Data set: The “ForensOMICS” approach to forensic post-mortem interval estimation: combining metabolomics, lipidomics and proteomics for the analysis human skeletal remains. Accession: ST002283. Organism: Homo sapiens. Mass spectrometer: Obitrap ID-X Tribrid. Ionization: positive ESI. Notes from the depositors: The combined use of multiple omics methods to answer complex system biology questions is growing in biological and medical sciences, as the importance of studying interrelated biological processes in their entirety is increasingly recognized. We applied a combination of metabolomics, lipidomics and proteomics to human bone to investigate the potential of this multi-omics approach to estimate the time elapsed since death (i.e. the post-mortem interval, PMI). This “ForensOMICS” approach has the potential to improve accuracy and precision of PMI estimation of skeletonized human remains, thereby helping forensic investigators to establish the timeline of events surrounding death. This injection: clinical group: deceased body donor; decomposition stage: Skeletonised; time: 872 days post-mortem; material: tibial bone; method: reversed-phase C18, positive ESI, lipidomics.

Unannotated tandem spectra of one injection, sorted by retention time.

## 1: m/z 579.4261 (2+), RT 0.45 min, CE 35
mz:117.0908; I:14
mz:133.0857; I:100
mz:161.1175; I:9
mz:173.4547; I:23
mz:173.4641; I:32
mz:177.1120; I:46
mz:199.1250; I:10
mz:221.1381; I:33
mz:243.1511; I:10
mz:313.3095; I:12

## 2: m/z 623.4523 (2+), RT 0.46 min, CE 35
mz:117.0908; I:14
mz:133.0856; I:100
mz:173.4543; I:28
mz:173.4638; I:56
mz:177.1119; I:48
mz:221.1379; I:13
mz:313.3103; I:13
mz:615.4433; I:14
mz:1009.7413; I:14
mz:1053.7612; I:13

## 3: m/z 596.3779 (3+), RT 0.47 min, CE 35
mz:173.4563; I:100
mz:173.4654; I:41
mz:177.1121; I:44
mz:221.1384; I:46
mz:327.2020; I:24
mz:513.8922; I:16
mz:579.4815; I:71
mz:745.4176; I:24
mz:833.4658; I:20
mz:1146.7726; I:21

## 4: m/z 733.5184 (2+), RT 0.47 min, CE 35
mz:133.0857; I:100
mz:134.0892; I:17
mz:173.4556; I:60
mz:173.4652; I:44
mz:177.1120; I:40
mz:221.1385; I:16
mz:313.3103; I:12
mz:354.2210; I:12
mz:357.3360; I:12
mz:726.0096; I:16

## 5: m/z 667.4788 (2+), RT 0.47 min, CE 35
mz:133.0855; I:79
mz:134.0892; I:21
mz:173.4545; I:70
mz:173.4640; I:100
mz:177.1117; I:39
mz:178.1152; I:22
mz:358.7158; I:14
mz:425.5565; I:16
mz:429.2062; I:15
mz:705.0517; I:15

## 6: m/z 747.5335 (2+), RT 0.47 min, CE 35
mz:133.0856; I:100
mz:173.4570; I:44
mz:173.4664; I:11
mz:177.1120; I:50
mz:221.1383; I:19
mz:309.1909; I:10
mz:341.3418; I:14
mz:353.2171; I:9
mz:385.3675; I:9
mz:1212.8677; I:10

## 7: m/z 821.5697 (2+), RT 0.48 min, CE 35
mz:153.6295; I:8
mz:173.4600; I:100
mz:177.1120; I:26
mz:221.1377; I:16
mz:535.0441; I:11
mz:907.7164; I:9
mz:933.9647; I:9
mz:1277.9247; I:10
mz:1326.2653; I:10
mz:1361.9432; I:12

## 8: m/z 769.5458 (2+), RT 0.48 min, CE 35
mz:133.0857; I:53
mz:173.4612; I:100
mz:177.1121; I:40
mz:221.1383; I:20
mz:251.6651; I:10
mz:341.3417; I:15
mz:385.3674; I:10
mz:585.9634; I:9
mz:769.5482; I:15
mz:846.4866; I:9

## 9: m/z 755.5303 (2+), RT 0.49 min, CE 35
mz:133.0857; I:32
mz:173.4569; I:100
mz:173.4663; I:27
mz:177.1118; I:22
mz:178.1154; I:9
mz:296.4627; I:10
mz:348.2727; I:10
mz:370.6912; I:9
mz:402.8377; I:11
mz:1020.1639; I:10

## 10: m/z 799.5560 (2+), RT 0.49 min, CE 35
mz:133.0857; I:84
mz:173.4539; I:36
mz:173.4631; I:100
mz:177.1120; I:44
mz:313.3098; I:24
mz:799.5566; I:17
mz:988.5911; I:17
mz:1073.4022; I:17
mz:1374.0962; I:17
mz:1571.4784; I:17

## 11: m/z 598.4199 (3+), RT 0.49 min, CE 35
mz:173.4578; I:100
mz:177.1120; I:23
mz:221.1381; I:15
mz:241.2161; I:19
mz:371.2271; I:18
mz:385.2069; I:19
mz:391.8599; I:13
mz:411.7895; I:14
mz:791.2213; I:12
mz:1436.7341; I:14

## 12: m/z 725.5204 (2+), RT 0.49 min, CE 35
mz:133.0856; I:100
mz:173.4540; I:17
mz:173.4635; I:42
mz:177.1119; I:54
mz:199.1251; I:16
mz:221.1379; I:22
mz:243.1516; I:9
mz:341.3418; I:16
mz:717.5145; I:11
mz:1213.8772; I:9

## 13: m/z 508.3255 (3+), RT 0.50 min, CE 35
mz:133.0857; I:88
mz:173.4541; I:46
mz:173.4637; I:100
mz:177.1117; I:48
mz:214.3854; I:14
mz:239.1485; I:21
mz:453.4266; I:14
mz:491.4305; I:74
mz:884.3785; I:14
mz:1228.3722; I:14

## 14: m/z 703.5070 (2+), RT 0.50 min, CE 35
mz:133.0857; I:100
mz:173.4533; I:16
mz:173.4626; I:78
mz:177.1120; I:58
mz:221.1383; I:34
mz:353.2179; I:19
mz:385.3683; I:18
mz:695.0029; I:13
mz:828.5161; I:16
mz:1124.8082; I:14

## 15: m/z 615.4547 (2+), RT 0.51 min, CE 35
mz:117.0907; I:12
mz:133.0858; I:100
mz:173.4533; I:12
mz:173.4624; I:74
mz:175.0968; I:10
mz:177.1120; I:32
mz:221.1380; I:9
mz:509.4078; I:9
mz:606.9460; I:9
mz:1117.6356; I:11

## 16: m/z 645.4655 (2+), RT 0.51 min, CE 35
mz:117.0908; I:10
mz:133.0857; I:100
mz:173.4550; I:58
mz:173.4646; I:58
mz:177.1120; I:37
mz:199.1251; I:9
mz:221.1380; I:35
mz:637.4513; I:14
mz:920.7961; I:10
mz:1137.0116; I:9

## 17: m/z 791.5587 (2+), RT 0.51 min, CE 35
mz:133.0857; I:94
mz:173.4572; I:100
mz:173.4662; I:16
mz:177.1120; I:42
mz:221.1386; I:24
mz:265.1646; I:15
mz:341.3429; I:14
mz:353.2176; I:14
mz:385.3686; I:27
mz:1345.1305; I:14

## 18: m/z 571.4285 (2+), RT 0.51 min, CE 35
mz:117.0906; I:15
mz:133.0856; I:100
mz:173.4570; I:96
mz:173.4661; I:20
mz:177.1119; I:40
mz:221.1384; I:14
mz:267.0170; I:12
mz:400.4807; I:12
mz:554.4401; I:13
mz:904.6927; I:17

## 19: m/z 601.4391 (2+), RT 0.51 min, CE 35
mz:133.0857; I:100
mz:147.3398; I:21
mz:147.3492; I:20
mz:147.3596; I:46
mz:147.3695; I:19
mz:173.4624; I:82
mz:177.1120; I:45
mz:221.1390; I:23
mz:353.2148; I:16
mz:556.1158; I:16

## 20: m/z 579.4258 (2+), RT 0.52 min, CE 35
mz:117.0909; I:12
mz:133.0857; I:69
mz:173.4624; I:100
mz:177.1118; I:44
mz:200.4462; I:9
mz:221.1385; I:18
mz:276.1915; I:10
mz:289.4983; I:9
mz:767.4804; I:10
mz:816.1821; I:10

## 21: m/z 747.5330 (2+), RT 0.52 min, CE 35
mz:133.0856; I:71
mz:173.4528; I:16
mz:173.4624; I:100
mz:177.1122; I:28
mz:221.1382; I:14
mz:410.9658; I:10
mz:749.0366; I:15
mz:1150.5858; I:11
mz:1382.2258; I:12
mz:1397.8351; I:10

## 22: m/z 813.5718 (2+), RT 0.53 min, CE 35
mz:173.4594; I:100
mz:177.1121; I:50
mz:221.1381; I:23
mz:237.3080; I:15
mz:309.1916; I:15
mz:444.1618; I:19
mz:507.8776; I:15
mz:565.1268; I:15
mz:815.0771; I:44
mz:1193.4519; I:16

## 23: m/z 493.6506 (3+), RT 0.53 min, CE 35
mz:133.0857; I:93
mz:173.4562; I:100
mz:173.4656; I:41
mz:177.1117; I:50
mz:221.1385; I:36
mz:249.3744; I:18
mz:369.1809; I:17
mz:529.8381; I:18
mz:576.6606; I:17
mz:595.0018; I:17

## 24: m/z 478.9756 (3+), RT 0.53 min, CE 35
mz:133.0859; I:71
mz:173.4557; I:100
mz:173.4652; I:67
mz:177.1120; I:21
mz:221.1379; I:17
mz:236.4561; I:14
mz:365.3198; I:12
mz:751.7662; I:13
mz:1230.5281; I:14
mz:1253.7069; I:15

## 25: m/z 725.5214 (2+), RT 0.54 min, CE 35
mz:131.0701; I:11
mz:133.0857; I:100
mz:173.4596; I:59
mz:177.1120; I:53
mz:199.1251; I:13
mz:221.1380; I:26
mz:341.3418; I:17
mz:725.5187; I:18
mz:1048.6462; I:11
mz:1124.8230; I:13

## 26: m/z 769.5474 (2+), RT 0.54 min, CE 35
mz:133.0856; I:100
mz:173.4564; I:39
mz:173.4661; I:14
mz:177.1120; I:53
mz:221.1381; I:26
mz:283.1738; I:10
mz:341.3413; I:17
mz:385.3676; I:9
mz:761.5327; I:14
mz:769.5470; I:24

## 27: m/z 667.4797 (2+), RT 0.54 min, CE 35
mz:133.0857; I:100
mz:173.4561; I:46
mz:173.4655; I:22
mz:175.0961; I:13
mz:177.1120; I:63
mz:199.1251; I:16
mz:221.1381; I:33
mz:265.1645; I:13
mz:313.3097; I:21
mz:1096.7878; I:14

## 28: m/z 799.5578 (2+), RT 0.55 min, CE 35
mz:133.0856; I:100
mz:173.4565; I:54
mz:173.4658; I:17
mz:177.1119; I:49
mz:199.1252; I:22
mz:221.1382; I:19
mz:313.3101; I:17
mz:357.3369; I:12
mz:791.0403; I:15
mz:799.5557; I:24

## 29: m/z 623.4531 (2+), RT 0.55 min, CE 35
mz:117.0908; I:11
mz:133.0856; I:100
mz:147.3544; I:19
mz:147.3641; I:16
mz:147.3745; I:10
mz:173.4582; I:51
mz:177.1120; I:54
mz:221.1380; I:23
mz:313.3097; I:12
mz:965.7171; I:14

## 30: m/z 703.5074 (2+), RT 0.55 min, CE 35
mz:131.0698; I:12
mz:133.0856; I:100
mz:134.0890; I:11
mz:173.4552; I:50
mz:173.4649; I:45
mz:177.1117; I:58
mz:221.1379; I:16
mz:670.6190; I:11
mz:695.4963; I:11
mz:1036.7632; I:10

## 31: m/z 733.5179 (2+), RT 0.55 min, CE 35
mz:133.0856; I:100
mz:173.4581; I:81
mz:177.1119; I:40
mz:221.1382; I:18
mz:229.6517; I:8
mz:243.1509; I:10
mz:313.3105; I:13
mz:1004.6234; I:8
mz:1063.3175; I:8
mz:1184.8232; I:9

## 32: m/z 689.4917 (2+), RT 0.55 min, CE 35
mz:133.0856; I:100
mz:173.4544; I:55
mz:173.4639; I:83
mz:177.1119; I:60
mz:199.1254; I:14
mz:221.1386; I:22
mz:557.5366; I:12
mz:624.8513; I:14
mz:737.2380; I:14
mz:1232.1730; I:13

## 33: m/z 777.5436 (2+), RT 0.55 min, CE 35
mz:133.0856; I:100
mz:173.4547; I:38
mz:173.4642; I:55
mz:177.1118; I:48
mz:199.1249; I:19
mz:221.1381; I:32
mz:313.3099; I:16
mz:357.3365; I:14
mz:1048.6460; I:15
mz:1141.8173; I:12

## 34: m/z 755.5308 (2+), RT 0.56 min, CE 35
mz:133.0856; I:100
mz:134.0892; I:13
mz:147.3500; I:13
mz:147.3595; I:22
mz:173.4541; I:16
mz:173.4636; I:30
mz:177.1119; I:58
mz:221.1382; I:35
mz:283.1753; I:15
mz:309.1906; I:17

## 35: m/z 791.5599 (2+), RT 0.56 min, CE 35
mz:133.0856; I:100
mz:173.4578; I:33
mz:177.1119; I:51
mz:199.1251; I:9
mz:221.1382; I:21
mz:283.1749; I:10
mz:309.1904; I:9
mz:341.3414; I:11
mz:783.0431; I:9
mz:783.5463; I:9

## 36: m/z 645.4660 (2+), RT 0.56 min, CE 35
mz:117.0907; I:13
mz:133.0857; I:100
mz:173.4625; I:36
mz:175.0967; I:9
mz:177.1120; I:48
mz:221.1382; I:39
mz:283.1757; I:10
mz:313.3102; I:10
mz:357.3365; I:10
mz:784.4928; I:10

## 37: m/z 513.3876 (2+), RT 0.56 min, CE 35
mz:133.0857; I:100
mz:173.4553; I:29
mz:173.4650; I:24
mz:177.1119; I:50
mz:221.1382; I:30
mz:318.7918; I:27
mz:327.2014; I:26
mz:328.2050; I:27
mz:384.2364; I:24
mz:496.3925; I:20

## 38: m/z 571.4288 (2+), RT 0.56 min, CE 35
mz:117.0908; I:13
mz:133.0856; I:100
mz:173.4612; I:58
mz:177.1118; I:44
mz:199.1249; I:14
mz:221.1380; I:15
mz:341.3412; I:13
mz:554.4342; I:22
mz:723.4363; I:11
mz:740.4628; I:9

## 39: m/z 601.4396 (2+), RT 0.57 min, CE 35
mz:133.0857; I:100
mz:134.0891; I:16
mz:147.3542; I:18
mz:147.3623; I:22
mz:173.4593; I:75
mz:177.1120; I:56
mz:221.1381; I:29
mz:283.1760; I:15
mz:965.7177; I:17
mz:1176.4784; I:14

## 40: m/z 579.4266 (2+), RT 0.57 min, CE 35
mz:117.0908; I:15
mz:133.0857; I:100
mz:173.4558; I:33
mz:173.4654; I:20
mz:175.0965; I:12
mz:177.1119; I:47
mz:221.1381; I:24
mz:313.3094; I:10
mz:450.2735; I:13
mz:740.4651; I:10

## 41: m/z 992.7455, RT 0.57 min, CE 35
mz:133.0857; I:100
mz:138.0302; I:18
mz:158.9484; I:21
mz:177.1118; I:36
mz:257.0201; I:21
mz:341.3411; I:44
mz:674.8384; I:26
mz:976.7241; I:52

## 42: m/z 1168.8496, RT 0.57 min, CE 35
mz:133.0856; I:100
mz:147.9469; I:32
mz:177.1119; I:42
mz:213.9969; I:33
mz:245.1305; I:38
mz:278.0456; I:33
mz:356.7589; I:42
mz:608.4137; I:39
mz:946.5812; I:41
mz:1036.9500; I:43

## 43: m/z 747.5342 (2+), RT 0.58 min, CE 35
mz:133.0856; I:100
mz:173.4582; I:50
mz:177.1119; I:47
mz:199.1250; I:14
mz:221.1381; I:31
mz:309.1907; I:10
mz:341.3416; I:12
mz:385.3681; I:9
mz:739.0184; I:9
mz:747.5421; I:16

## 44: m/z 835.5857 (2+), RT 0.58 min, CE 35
mz:173.4547; I:67
mz:173.4639; I:100
mz:177.1119; I:76
mz:221.1383; I:50
mz:309.1906; I:16
mz:341.3416; I:30
mz:827.5730; I:22
mz:1213.8690; I:17
mz:1214.4779; I:20
mz:1434.0076; I:17

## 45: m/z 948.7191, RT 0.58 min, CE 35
mz:133.0858; I:100
mz:156.9819; I:26
mz:177.1113; I:68
mz:265.2191; I:25
mz:268.1743; I:26
mz:329.2570; I:28
mz:459.3942; I:29
mz:530.0887; I:30
mz:627.1390; I:31
mz:932.6888; I:39

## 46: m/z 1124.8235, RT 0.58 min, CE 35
mz:118.0845; I:25
mz:133.0857; I:100
mz:133.9055; I:24
mz:177.1123; I:55
mz:195.1655; I:31
mz:197.1434; I:42
mz:278.1201; I:37

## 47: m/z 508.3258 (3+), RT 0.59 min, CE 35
mz:133.0857; I:75
mz:173.4603; I:100
mz:177.1119; I:40
mz:199.1252; I:11
mz:221.1384; I:29
mz:239.1487; I:16
mz:389.3480; I:11
mz:491.4312; I:47
mz:1125.1532; I:14
mz:1460.5961; I:11

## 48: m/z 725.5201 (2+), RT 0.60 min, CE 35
mz:133.0856; I:100
mz:173.4544; I:54
mz:173.4640; I:92
mz:177.1120; I:44
mz:221.1379; I:19
mz:341.3411; I:16
mz:387.8396; I:14
mz:725.5231; I:15
mz:1125.8267; I:16
mz:1168.8461; I:14

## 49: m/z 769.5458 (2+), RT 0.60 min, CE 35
mz:133.0858; I:44
mz:173.4617; I:100
mz:177.1119; I:17
mz:221.1382; I:11
mz:385.3696; I:10
mz:625.9589; I:10
mz:935.4712; I:9
mz:1217.6180; I:9
mz:1284.6395; I:8
mz:1496.3042; I:9

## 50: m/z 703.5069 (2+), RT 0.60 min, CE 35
mz:133.0857; I:50
mz:167.4555; I:12
mz:173.4564; I:100
mz:173.4657; I:36
mz:177.1122; I:11
mz:193.2727; I:11
mz:204.4837; I:12
mz:219.1856; I:11
mz:472.4162; I:13
mz:518.7790; I:12

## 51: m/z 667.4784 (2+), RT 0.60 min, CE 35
mz:133.0856; I:69
mz:173.4559; I:100
mz:173.4654; I:51
mz:177.1120; I:61
mz:221.1378; I:29
mz:313.3109; I:17
mz:357.3372; I:16
mz:371.4624; I:16
mz:641.7574; I:16
mz:785.4941; I:16

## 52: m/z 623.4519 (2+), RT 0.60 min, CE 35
mz:117.0909; I:11
mz:133.0856; I:41
mz:173.4592; I:100
mz:177.1125; I:24
mz:231.1464; I:11
mz:264.3493; I:10
mz:301.9314; I:10
mz:910.4666; I:11
mz:1097.7985; I:12
mz:1149.4796; I:12

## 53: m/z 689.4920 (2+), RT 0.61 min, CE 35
mz:133.0856; I:100
mz:173.4571; I:87
mz:173.4662; I:18
mz:177.1118; I:42
mz:221.1384; I:13
mz:283.1747; I:14
mz:690.9927; I:13
mz:691.4642; I:11
mz:937.6512; I:11
mz:1365.9850; I:12

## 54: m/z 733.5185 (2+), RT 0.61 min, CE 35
mz:133.0856; I:100
mz:173.4556; I:78
mz:173.4651; I:51
mz:177.1119; I:45
mz:221.1383; I:20
mz:221.6396; I:16
mz:243.6528; I:14
mz:726.0130; I:13
mz:726.5057; I:12
mz:735.0192; I:20

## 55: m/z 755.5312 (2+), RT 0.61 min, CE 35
mz:133.0857; I:45
mz:134.0892; I:7
mz:173.4603; I:100
mz:177.1117; I:12
mz:199.1251; I:8
mz:221.1381; I:8
mz:348.0241; I:8
mz:575.1663; I:9
mz:645.3320; I:8
mz:1279.0045; I:8

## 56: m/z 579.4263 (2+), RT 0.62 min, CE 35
mz:133.0857; I:100
mz:173.4612; I:67
mz:177.1120; I:61
mz:199.1252; I:18
mz:221.1382; I:31
mz:283.1751; I:12
mz:313.3096; I:14
mz:450.2756; I:12
mz:679.4099; I:12
mz:696.4390; I:12

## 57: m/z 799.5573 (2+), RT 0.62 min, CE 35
mz:133.0856; I:100
mz:173.4588; I:96
mz:175.0960; I:10
mz:177.1118; I:48
mz:221.1382; I:30
mz:313.3102; I:10
mz:357.3364; I:15
mz:791.5467; I:11
mz:799.5571; I:29
mz:1048.6506; I:14

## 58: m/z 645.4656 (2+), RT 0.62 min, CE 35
mz:117.0909; I:23
mz:133.0856; I:100
mz:173.4552; I:58
mz:173.4649; I:47
mz:177.1118; I:55
mz:221.1381; I:29
mz:309.1904; I:13
mz:357.3353; I:13
mz:720.4009; I:13
mz:921.6819; I:14

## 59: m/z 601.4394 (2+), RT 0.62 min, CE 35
mz:117.0908; I:18
mz:133.0857; I:100
mz:173.4583; I:61
mz:177.1119; I:57
mz:178.1157; I:11
mz:221.1384; I:19
mz:221.6399; I:16
mz:313.3097; I:13
mz:593.4268; I:11
mz:921.6857; I:15

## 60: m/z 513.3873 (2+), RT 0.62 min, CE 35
mz:133.0857; I:100
mz:147.3551; I:14
mz:173.4597; I:35
mz:177.1120; I:38
mz:221.1381; I:28
mz:327.2011; I:19
mz:328.2047; I:24
mz:384.2356; I:19
mz:471.7951; I:16
mz:496.3926; I:13
